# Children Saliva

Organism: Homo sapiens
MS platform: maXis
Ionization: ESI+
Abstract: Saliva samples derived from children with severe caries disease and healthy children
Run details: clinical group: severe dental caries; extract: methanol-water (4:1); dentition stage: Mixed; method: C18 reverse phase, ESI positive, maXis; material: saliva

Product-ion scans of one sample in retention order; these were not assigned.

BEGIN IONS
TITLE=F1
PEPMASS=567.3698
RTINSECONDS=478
567.3720 100
565.3674 7
546.3769 8
462.2933 4
391.0572 4
380.2046 8
380.1668 4
379.2182 6
363.1936 4
362.2177 4
329.1493 4
328.1628 11
327.1591 26
318.1946 6
313.1742 6
312.1851 4
279.1890 12
278.1827 17
277.2438 5
277.1774 62
211.0292 7
207.1000 5
194.0251 5
193.0212 4
171.0135 5
157.0628 4
111.1211 5
102.9830 4
END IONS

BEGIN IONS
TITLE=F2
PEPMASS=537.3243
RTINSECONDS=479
537.3232 100
535.3630 31
526.2391 13
521.3824 20
496.2402 15
470.2030 12
461.4199 12
461.3180 14
453.2608 15
449.2843 11
433.2254 19
417.0464 14
407.3145 14
365.1995 13
364.1704 20
352.2510 16
325.0218 12
309.0827 19
282.2778 22
279.1515 16
276.2010 16
254.1937 13
234.1529 12
230.1259 15
195.1343 16
171.0143 15
164.1117 12
101.0728 16
END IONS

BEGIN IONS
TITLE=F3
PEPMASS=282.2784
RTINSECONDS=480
282.2817 100
267.0481 13
265.2435 13
247.2422 16
222.2381 21
221.1877 14
163.1439 8
154.1263 14
141.1087 9
111.1171 13
99.0399 4
97.0996 23
95.0827 15
END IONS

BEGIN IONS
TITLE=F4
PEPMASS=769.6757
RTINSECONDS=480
769.6699 100
633.0353 4
614.3837 4
602.9476 3
520.3997 3
449.2870 5
431.2887 3
399.2760 3
389.2067 3
358.0077 3
352.9696 3
267.0957 10
230.9962 3
228.9982 19
215.9796 3
213.0061 8
210.9854 3
205.0174 3
198.9887 4
196.0007 5
195.0012 4
181.0015 6
180.0075 5
179.0033 23
165.9668 4
164.9878 4
163.9747 3
117.0373 4
END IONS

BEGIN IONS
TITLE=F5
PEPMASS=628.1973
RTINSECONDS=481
447.1197 6
446.1216 5
445.1263 17
429.0801 8
373.1035 16
372.1034 28
371.1024 100
360.0328 6
359.0281 12
357.0705 8
356.0717 15
355.0689 62
341.0159 12
300.0680 5
299.0615 26
297.0836 18
287.0077 7
286.0096 4
285.0082 17
283.0300 6
281.0489 21
268.9888 5
267.9980 4
266.9976 11
225.0460 12
224.0654 7
223.0635 38
207.0321 13
END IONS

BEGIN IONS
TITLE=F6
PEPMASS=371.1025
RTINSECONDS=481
369.4310 52
368.4253 20
357.0525 33
356.0923 45
356.0674 48
355.9729 22
355.3415 32
355.0717 100
354.3141 25
354.2900 28
351.2632 28
330.2042 25
310.2561 25
299.0619 20
285.0052 34
283.0305 22
281.0519 22
278.9788 14
268.0135 28
267.0049 22
266.0158 29
265.0239 33
250.9629 29
240.2440 25
209.0160 41
193.0462 5
91.0552 9
END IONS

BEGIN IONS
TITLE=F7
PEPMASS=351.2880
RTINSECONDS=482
351.2889 100
349.3564 19
349.3260 16
349.2808 32
331.2944 13
319.2183 13
315.2996 36
311.2727 21
310.8672 19
297.9735 21
265.2000 15
240.0588 12
194.1596 21
185.0216 37
152.9663 17
97.0665 29
END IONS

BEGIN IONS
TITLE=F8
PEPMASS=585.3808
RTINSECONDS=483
585.3726 100
583.4889 8
583.3687 66
582.3898 3
572.2421 4
567.4036 5
565.4208 5
564.8000 7
543.3314 4
525.9175 6
521.3707 5
517.3436 8
515.3376 11
490.1687 5
470.9235 3
470.2697 5
469.3116 3
459.2609 4
415.3506 6
403.1994 7
359.1369 4
308.2062 5
256.0383 8
215.0219 4
199.0425 6
189.0527 7
165.1272 5
109.1081 5
END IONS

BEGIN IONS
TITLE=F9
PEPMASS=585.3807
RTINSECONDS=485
585.3775 100
583.4477 2
583.3618 59
583.2083 1
582.7097 1
455.2394 2
438.9125 1
415.1751 1
401.1848 3
385.2234 1
382.2015 1
357.1433 1
343.1583 2
313.1793 2
312.1678 3
308.1849 1
295.1891 1
271.0998 2
267.2632 1
262.1793 1
253.1318 1
221.0676 1
206.9767 1
175.1170 1
165.0520 3
152.1122 1
143.0178 1
125.1290 1
END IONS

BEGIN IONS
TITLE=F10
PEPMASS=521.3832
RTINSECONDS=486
521.3847 100
519.4918 11
519.4085 7
519.3738 9
482.1140 4
478.3378 4
459.3743 5
419.2336 7
379.6804 4
375.0540 4
363.2594 6
335.1759 5
321.2444 7
313.1777 4
312.3681 5
312.1795 6
276.9457 4
268.2769 4
263.1028 4
226.2242 6
217.1511 4
195.2063 5
179.1122 5
161.0946 4
155.0852 5
141.0905 4
137.0578 5
120.9984 5
END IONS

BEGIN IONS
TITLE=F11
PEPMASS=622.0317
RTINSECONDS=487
622.0303 100
620.4490 3
619.5438 25
619.4625 6
619.4144 3
603.5084 2
558.0189 3
540.0043 5
494.0269 3
477.9922 3
476.0023 3
461.3142 2
455.9828 2
419.2254 2
414.9667 3
413.9803 3
331.9516 3
309.9566 2
308.1241 2
287.9415 4
271.9377 2
268.9426 2
265.0197 2
239.9802 2
223.1020 2
167.9485 2
117.0913 2
97.0643 2
END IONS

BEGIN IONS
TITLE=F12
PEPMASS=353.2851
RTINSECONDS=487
353.2862 100
351.2689 8
349.3088 11
336.3130 10
335.3355 14
334.3583 14
333.2966 13
331.2955 15
315.2886 9
314.3263 15
313.2965 15
312.3164 9
311.3498 8
279.2472 9
259.1299 11
253.1065 6
225.1844 13
224.2438 11
221.1496 12
187.1288 9
167.1010 15
153.1632 12
151.1439 13
150.0947 12
147.0823 12
125.1295 10
97.0983 7
81.0687 15
END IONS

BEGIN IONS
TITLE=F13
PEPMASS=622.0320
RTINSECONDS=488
622.0257 100
620.4574 9
619.4545 14
558.0121 3
540.0134 8
457.9793 3
455.9818 5
393.9684 5
379.2830 3
352.1953 3
325.1848 4
321.1972 3
292.9245 4
291.9376 3
289.9412 5
278.1628 3
262.1886 4
255.0332 4
254.9330 3
248.1461 3
246.9744 3
243.9446 3
229.9241 10
228.1176 4
227.9293 4
149.1296 4
124.0885 3
113.0731 4
END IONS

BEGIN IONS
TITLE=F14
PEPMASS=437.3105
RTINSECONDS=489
437.3124 100
435.3383 10
435.2998 14
435.2264 13
434.3135 9
399.3630 9
399.3218 17
397.0858 12
381.2716 11
381.2061 8
358.3449 13
354.3236 8
326.1939 14
322.2345 13
301.2951 12
289.2095 8
221.1603 12
219.2055 14
216.0028 10
207.0777 12
183.1324 9
183.0225 8
181.0859 12
180.0009 16
155.1060 15
153.1587 13
109.1003 16
102.9871 14
END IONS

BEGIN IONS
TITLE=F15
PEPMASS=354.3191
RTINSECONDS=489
354.3181 100
337.2758 7
332.3077 35
331.3022 59
313.2954 17
312.3395 10
311.2989 7
295.2743 6
273.8933 6
267.2675 14
265.1687 8
227.1812 7
217.2016 11
207.2169 8
187.1333 8
186.1591 12
186.0301 8
183.1149 9
161.0983 9
129.0967 7
124.1189 7
123.1169 15
113.0750 12
111.1134 12
99.0622 6
97.0671 7
97.0464 17
85.1062 10
END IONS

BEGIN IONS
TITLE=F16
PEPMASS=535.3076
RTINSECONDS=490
535.3010 100
533.3719 26
532.3243 24
516.4122 34
493.3624 25
473.3626 20
472.3546 49
471.3425 68
454.2852 20
419.2909 22
404.1684 23
393.2896 20
367.2070 18
330.0950 22
312.1636 17
308.1198 18
295.1020 17
289.1765 17
282.2775 44
281.2912 17
248.1251 16
230.9506 21
229.0094 21
205.1895 21
191.1759 25
169.2019 21
149.1285 16
142.0935 17
END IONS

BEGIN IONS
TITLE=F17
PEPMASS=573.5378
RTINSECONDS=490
573.5364 100
571.5226 11
571.3887 4
570.3829 7
556.4820 3
530.0738 3
519.4622 3
501.4439 6
500.4465 11
499.4358 3
498.4312 2
385.2357 2
374.3254 3
360.3728 3
321.1198 3
291.0741 3
279.1910 3
278.2457 4
277.1755 4
272.1717 4
239.1228 3
234.0413 3
217.0497 3
190.9019 3
190.1169 3
167.0135 3
123.1205 8
95.0842 3
END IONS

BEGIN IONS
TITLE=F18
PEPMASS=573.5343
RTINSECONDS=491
573.5337 100
571.5197 13
570.3529 5
538.4513 4
533.8305 3
526.8960 3
509.3948 3
501.4550 6
500.4492 10
469.3039 3
435.4142 5
434.4121 5
428.3717 3
414.3666 4
389.3768 4
285.1698 4
281.2734 6
267.2719 4
253.2249 4
246.2440 4
209.0760 4
178.1031 3
170.1168 4
123.1153 7
121.0969 5
117.9610 5
104.9994 5
101.0732 5
END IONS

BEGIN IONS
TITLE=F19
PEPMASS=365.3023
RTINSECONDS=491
365.3018 100
363.4101 8
363.3012 24
363.1628 8
349.3421 15
310.2845 14
308.2540 7
306.2805 10
267.2038 12
242.1015 9
219.2247 11
165.1619 16
99.1161 13
97.0933 10
END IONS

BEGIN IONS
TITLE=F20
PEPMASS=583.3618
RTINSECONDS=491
583.3665 100
581.5757 8
581.3959 10
580.8749 10
563.5618 11
542.3267 9
528.2104 14
450.3777 10
449.3070 8
441.2228 10
415.1776 10
413.2628 9
401.1971 34
390.3268 11
368.2500 11
363.2819 12
361.1956 9
341.0876 10
329.1704 8
303.1468 15
295.2266 15
290.1035 8
286.0833 8
273.0768 17
257.2094 8
226.9257 11
195.1480 10
85.1012 13
END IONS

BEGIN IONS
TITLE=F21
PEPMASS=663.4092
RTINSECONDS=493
663.4069 100
645.1942 7
644.1763 8
643.5830 12
626.4778 6
611.9080 10
607.3445 6
603.9133 7
575.3548 6
507.1803 8
495.2935 6
473.3080 11
457.1467 8
435.3028 7
354.8696 8
354.3372 6
338.3651 8
321.2507 7
241.1510 9
235.0846 6
229.0053 8
223.2059 7
197.0966 7
192.1339 7
192.1124 7
190.1004 17
133.0668 9
95.0874 10
END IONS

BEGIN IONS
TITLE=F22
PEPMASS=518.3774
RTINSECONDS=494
518.3740 37
499.3749 2
499.2309 3
475.3240 10
474.3235 42
473.5343 2
473.3173 100
418.2569 14
417.2985 3
417.2536 56
403.2298 2
363.1917 6
362.2490 5
362.1946 27
361.1942 85
361.1012 3
327.9763 2
307.2087 2
307.1280 2
306.1294 7
305.1290 45
304.8016 3
250.0742 6
249.0670 44
242.1814 3
170.0331 2
120.9964 3
109.1032 2
END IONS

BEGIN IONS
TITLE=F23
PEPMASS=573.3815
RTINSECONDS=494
571.5252 5
571.4884 6
571.4255 5
531.3752 2
529.4017 2
500.4415 11
499.4309 3
481.3925 3
475.3199 4
474.3542 2
435.3985 3
432.3534 2
418.3938 3
417.0862 3
414.2881 3
361.1943 4
360.3734 2
231.0862 3
221.1601 3
213.1075 3
181.1257 3
181.0499 3
175.1579 2
163.0885 3
163.0634 3
123.1182 5
101.0706 100
100.1133 4
END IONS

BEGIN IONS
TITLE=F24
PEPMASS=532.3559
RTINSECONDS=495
514.3455 4
513.3530 12
495.3022 16
476.3200 3
475.3305 6
474.3199 30
473.3187 100
458.2914 6
457.2901 8
418.2587 24
417.2562 60
401.2295 4
362.1966 22
361.1932 90
347.1826 4
345.1610 11
306.1368 10
305.1301 43
289.0978 12
275.1198 2
253.2543 2
249.0677 12
229.0930 3
208.2173 2
177.0531 5
125.1313 3
120.9818 3
111.1172 3
END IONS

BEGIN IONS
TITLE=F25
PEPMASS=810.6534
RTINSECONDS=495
808.7683 5
772.6591 6
771.6801 11
770.6817 17
769.6584 17
566.1678 5
553.3374 5
547.4009 5
474.3150 45
473.3148 96
448.9375 5
442.3130 5
418.2581 11
417.2508 17
410.3420 5
362.1896 5
361.1934 73
305.1314 26
293.0388 7
249.0663 23
194.9947 5
185.0791 4
184.0730 100
179.0038 7
164.9775 5
111.1181 5
111.0431 4
86.0973 6
END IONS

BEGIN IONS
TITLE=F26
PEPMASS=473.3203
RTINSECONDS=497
473.3179 55
471.4174 13
471.3817 11
471.3162 9
457.3842 9
435.3139 9
417.2541 38
409.7647 10
409.3384 9
408.2957 8
362.1934 16
361.1903 100
360.1859 10
356.2935 9
355.2880 10
339.2459 9
332.3236 9
306.1270 12
305.1281 44
297.2856 9
289.1800 13
249.0675 39
217.1640 8
202.0992 12
171.0102 9
154.0019 9
125.0984 11
102.9850 12
END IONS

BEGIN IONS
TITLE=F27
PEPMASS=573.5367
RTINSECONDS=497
573.5379 100
571.5268 7
571.3908 15
533.8315 5
531.3318 5
518.3445 6
518.3063 5
515.3284 7
515.0272 6
510.9956 5
502.4691 8
501.4624 6
500.4391 17
499.4308 6
434.6831 6
434.4030 15
409.3253 6
326.2115 6
301.1907 6
280.2280 6
213.0160 5
197.1521 5
167.0951 5
127.1116 7
117.0943 6
114.0954 6
110.0784 6
101.0697 33
END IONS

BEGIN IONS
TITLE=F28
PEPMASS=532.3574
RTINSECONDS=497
529.3687 17
514.3569 16
474.3068 16
473.3516 21
473.3123 100
459.4029 17
457.2717 22
426.2327 16
417.2485 22
362.1945 30
361.1876 28
361.1547 13
347.1341 19
318.1717 14
307.1778 20
305.1324 39
282.2764 15
265.1303 25
249.0634 37
241.9408 14
214.0916 14
207.2143 36
177.0586 21
137.1306 18
130.1101 25
123.1193 36
111.1167 34
101.0597 17
END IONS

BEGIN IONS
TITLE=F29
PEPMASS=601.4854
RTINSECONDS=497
601.4931 100
599.5385 11
583.5093 11
490.0554 13
489.1087 9
420.9914 11
402.9791 14
400.9931 9
388.1104 9
288.0716 8
249.0768 8
229.0014 9
225.0427 16
223.0609 10
215.1534 9
197.0082 9
183.9858 9
180.9946 14
180.9772 11
180.0043 10
175.1334 16
167.0422 9
165.9834 12
164.9825 9
163.0757 8
153.1572 8
130.0988 13
126.0768 9
END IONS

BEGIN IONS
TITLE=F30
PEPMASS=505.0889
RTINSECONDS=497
503.3589 24
490.1078 14
490.0544 29
489.0593 100
487.3791 14
469.3755 19
459.2932 32
420.9884 26
418.9899 32
403.2377 29
402.0892 16
400.9779 51
391.2454 12
385.9531 16
384.9427 17
348.1787 14
347.1663 16
347.1196 16
343.2597 12
329.1760 13
328.9656 12
299.0664 33
291.1099 37
257.2001 16
235.0581 15
235.0387 13
203.0920 16
162.1339 21
END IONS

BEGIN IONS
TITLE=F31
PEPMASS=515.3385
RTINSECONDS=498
513.4661 2
513.3745 3
500.3390 5
460.4021 1
460.3069 4
459.3013 100
459.2406 1
444.2753 2
443.1727 1
437.3055 1
431.1681 1
404.2567 3
403.2363 32
402.3617 1
348.1735 2
347.1752 77
313.2688 2
303.2994 1
292.1263 1
291.1133 37
276.0759 1
235.0515 24
197.1503 1
168.0488 1
159.0220 3
141.1289 1
137.1313 2
80.9428 1
END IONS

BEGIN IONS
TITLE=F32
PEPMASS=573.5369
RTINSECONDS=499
573.5340 100
571.5245 7
571.4026 27
570.2867 6
557.5030 3
553.4315 4
501.4376 5
500.4465 14
491.9197 3
487.1210 3
472.4785 5
459.3014 5
456.3563 3
435.3867 4
434.3888 3
389.2769 3
334.2218 3
299.2304 5
277.1842 3
273.1914 3
181.1159 3
165.0883 3
152.0420 3
123.1122 4
114.0877 6
113.0920 4
113.0700 21
81.0318 3
END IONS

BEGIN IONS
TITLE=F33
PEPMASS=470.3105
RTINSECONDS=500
470.3104 100
468.4047 34
451.3098 3
450.3003 7
424.3220 2
423.3551 3
417.2564 2
414.2840 2
296.1297 2
288.1836 2
287.1622 2
267.1394 2
249.0623 2
204.0494 2
195.1347 2
187.0553 2
170.0580 2
169.0275 3
169.0089 2
168.0506 2
167.0159 10
163.1535 2
154.0630 2
152.0239 3
151.0223 6
139.0264 2
123.0263 2
95.0883 2
END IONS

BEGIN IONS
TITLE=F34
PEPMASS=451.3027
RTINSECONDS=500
451.3008 100
448.3429 2
431.3687 3
411.3215 5
390.3150 1
373.3416 3
338.1246 3
334.3069 3
328.3257 2
312.3300 2
310.3023 3
309.2552 1
268.1423 1
268.0033 3
267.0580 2
251.0503 3
249.1846 3
221.0594 4
198.2265 2
196.7744 1
177.0874 5
176.0007 2
175.1137 3
127.0795 4
123.1233 8
115.0918 3
114.0910 4
109.0746 5
END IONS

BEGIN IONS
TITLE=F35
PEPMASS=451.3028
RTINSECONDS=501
449.4098 16
449.3663 21
449.3094 57
449.2581 11
448.3504 13
433.4142 13
433.3736 16
433.3394 15
418.7828 22
417.4087 14
413.3360 19
408.3180 16
390.2145 21
381.3262 14
357.3072 15
353.2693 20
352.2510 17
339.3510 21
328.3141 22
308.1091 14
303.1659 8
295.1655 24
277.2506 28
271.2751 17
196.1149 21
149.1353 34
121.0262 19
114.0899 100
END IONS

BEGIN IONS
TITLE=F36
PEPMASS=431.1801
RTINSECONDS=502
431.1778 100
418.1644 1
417.1605 1
416.1496 7
415.1460 17
412.3691 1
407.3159 1
402.1363 1
401.1317 3
400.1362 1
399.1052 1
374.1007 1
358.3144 1
339.3047 1
END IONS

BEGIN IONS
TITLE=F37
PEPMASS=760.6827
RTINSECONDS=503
758.4332 6
716.6259 5
677.4852 10
601.4837 8
544.3699 7
509.2902 11
452.3668 6
425.2073 6
424.3494 25
423.3427 100
423.1759 5
405.4873 5
340.3592 8
339.3433 6
338.3419 49
337.1098 6
323.0976 5
263.0887 5
256.1669 6
255.1593 34
254.9709 6
233.1732 12
224.9648 5
214.9934 5
195.1361 33
163.1436 6
139.1100 5
97.1029 7
END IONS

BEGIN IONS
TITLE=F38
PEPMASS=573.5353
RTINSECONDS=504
573.5350 100
571.5310 15
571.4690 5
571.4015 33
570.3818 4
556.4296 4
519.3248 3
502.4577 13
501.4488 5
500.4468 24
498.4566 4
474.4735 4
474.4278 6
473.3195 4
436.4334 8
435.4256 4
434.3982 9
431.2364 4
418.3989 4
384.3061 3
334.1671 4
315.2748 4
270.0652 4
249.1622 4
226.1817 4
199.1250 7
151.1578 7
123.1161 10
END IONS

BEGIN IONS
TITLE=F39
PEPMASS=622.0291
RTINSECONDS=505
622.0320 100
620.4697 5
620.3969 4
619.5842 4
619.4708 6
601.4576 5
558.0286 5
540.0040 4
538.3285 3
476.0177 6
463.2836 4
455.9952 5
421.3326 4
413.9802 7
393.9771 4
379.1992 3
334.9334 7
331.9572 4
284.3082 6
274.9279 4
270.0419 6
250.1764 5
244.9225 5
243.9309 4
185.9733 4
137.0625 4
125.0832 5
114.0921 5
END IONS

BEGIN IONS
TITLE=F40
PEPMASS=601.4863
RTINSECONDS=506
601.4877 100
599.5298 7
488.3443 10
442.1001 7
431.2643 9
409.3942 6
375.2079 9
337.1731 8
328.1499 6
313.9484 7
311.2776 7
281.1083 7
263.1039 7
252.0312 8
229.9978 7
223.0620 8
219.1855 6
196.9867 8
194.9964 23
183.1394 7
181.9782 7
180.9786 14
180.0046 13
178.9995 50
164.9824 20
153.1651 6
116.0795 6
113.0706 23
END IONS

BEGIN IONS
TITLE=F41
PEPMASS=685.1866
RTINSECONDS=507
446.1255 16
445.1180 56
431.0964 16
430.0837 37
429.0876 63
415.0418 14
373.1001 18
372.1112 25
372.0908 24
371.1005 100
361.0238 22
359.0247 30
357.0661 21
356.0724 22
355.0687 96
341.0198 25
324.9833 13
299.0598 20
297.0862 24
285.0182 21
281.0533 34
266.9977 26
265.0168 17
225.0444 13
224.0607 25
223.0625 63
221.0822 15
207.0288 24
END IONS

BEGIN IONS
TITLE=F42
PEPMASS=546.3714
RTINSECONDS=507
544.3823 12
509.4191 19
488.3346 30
487.3324 100
487.1222 13
432.2553 19
431.2630 22
429.2872 11
375.2148 30
341.1884 11
320.1537 13
319.1407 68
313.2798 14
307.2251 14
307.1899 48
289.1804 15
263.0796 25
242.2268 21
241.2193 22
239.1956 19
223.1980 13
179.0680 14
158.9885 12
124.0928 11
123.1149 22
120.9954 24
111.0598 21
95.0853 11
END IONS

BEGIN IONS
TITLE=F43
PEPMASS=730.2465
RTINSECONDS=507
730.2433 100
728.6595 22
728.5915 37
709.9901 22
693.7253 19
616.2596 22
445.1266 23
433.2655 21
430.0995 19
430.0816 19
426.1915 20
403.2441 23
371.1087 21
359.0269 39
355.2848 26
355.0737 28
341.0025 23
331.2146 22
324.9809 22
309.2021 19
304.2142 23
297.0877 25
279.2289 22
257.1297 22
255.2475 27
223.0612 36
117.0806 20
87.0573 29
END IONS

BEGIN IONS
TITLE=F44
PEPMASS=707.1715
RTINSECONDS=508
707.1693 100
549.3448 3
448.1185 3
447.1096 7
446.1295 3
445.1271 4
431.1426 3
374.1007 3
373.1040 3
372.0940 4
371.1072 3
361.0211 6
357.0732 4
356.0676 6
355.0822 3
301.0531 3
297.0808 4
283.0467 4
282.2743 13
281.0439 5
268.0107 5
267.0241 3
234.1512 3
225.0537 3
224.0624 4
207.0300 4
190.0657 3
177.1137 3
END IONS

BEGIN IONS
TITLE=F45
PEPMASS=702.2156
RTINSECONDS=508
446.1147 18
445.1144 46
431.0812 15
430.0867 20
429.0850 43
373.1020 16
372.0998 42
371.1014 100
360.0273 23
359.0319 14
357.0693 20
356.0672 18
355.1204 17
355.0696 73
341.0138 22
300.0602 12
299.0590 63
297.0839 34
285.0074 24
284.0547 12
282.2731 27
282.0492 28
281.0546 29
248.9875 19
225.0445 12
224.0656 20
223.0623 30
101.0740 13
END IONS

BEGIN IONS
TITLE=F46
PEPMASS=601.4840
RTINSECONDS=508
601.4753 100
599.5616 8
541.4114 6
463.3333 5
285.2409 4
283.1462 12
263.0934 6
250.0871 9
249.0781 5
229.9941 4
229.0164 5
214.9831 5
211.9882 4
198.9904 12
197.0136 9
196.9896 4
194.9932 12
193.0106 6
185.1018 4
182.9903 4
180.9999 7
180.9770 5
179.9969 10
179.0014 17
177.1115 4
177.0881 8
176.9885 4
164.9873 13
END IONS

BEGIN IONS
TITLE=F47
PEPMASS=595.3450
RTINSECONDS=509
595.3384 100
593.6043 10
593.5024 7
593.3909 10
592.3585 6
592.2916 5
579.4894 8
525.3818 5
524.3207 12
523.3195 10
489.0643 5
484.4439 5
451.3839 6
420.3576 7
384.0601 5
360.1870 5
315.2142 5
311.3169 6
305.1773 6
287.1427 6
261.1086 8
256.2234 6
231.1977 5
205.1939 6
177.1102 5
115.0753 6
99.0547 5
93.0658 5
END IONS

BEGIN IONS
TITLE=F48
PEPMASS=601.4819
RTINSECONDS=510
601.4750 100
599.5477 5
583.8281 5
528.4821 4
455.4467 4
441.2452 4
307.1100 5
283.0921 4
251.0565 5
247.2390 4
231.0312 4
229.0029 4
215.9872 4
214.9809 4
213.0046 10
197.0096 12
196.9794 4
194.9965 14
181.0028 4
180.9776 6
180.0006 6
179.0021 29
177.0886 4
166.9836 6
164.9843 11
151.1143 4
124.0851 4
113.0809 4
END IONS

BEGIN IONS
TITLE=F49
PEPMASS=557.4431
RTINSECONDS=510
557.4384 100
555.4131 6
526.4246 14
525.4140 10
499.3344 7
486.4337 8
477.8687 6
457.2986 7
449.3558 18
427.2426 8
421.2331 6
417.3382 5
283.1452 5
281.2423 7
281.0926 6
279.1417 5
255.1871 6
239.1267 5
231.1513 6
183.1655 7
178.0985 5
177.0874 9
169.1532 5
163.0749 7
159.1039 5
127.1179 5
126.0985 5
96.0845 5
END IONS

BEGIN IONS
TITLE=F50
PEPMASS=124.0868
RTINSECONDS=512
124.0866 100
116.9705 1
END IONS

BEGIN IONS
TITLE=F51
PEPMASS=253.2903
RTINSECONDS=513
212.2562 100
212.2317 66
83.0876 95
END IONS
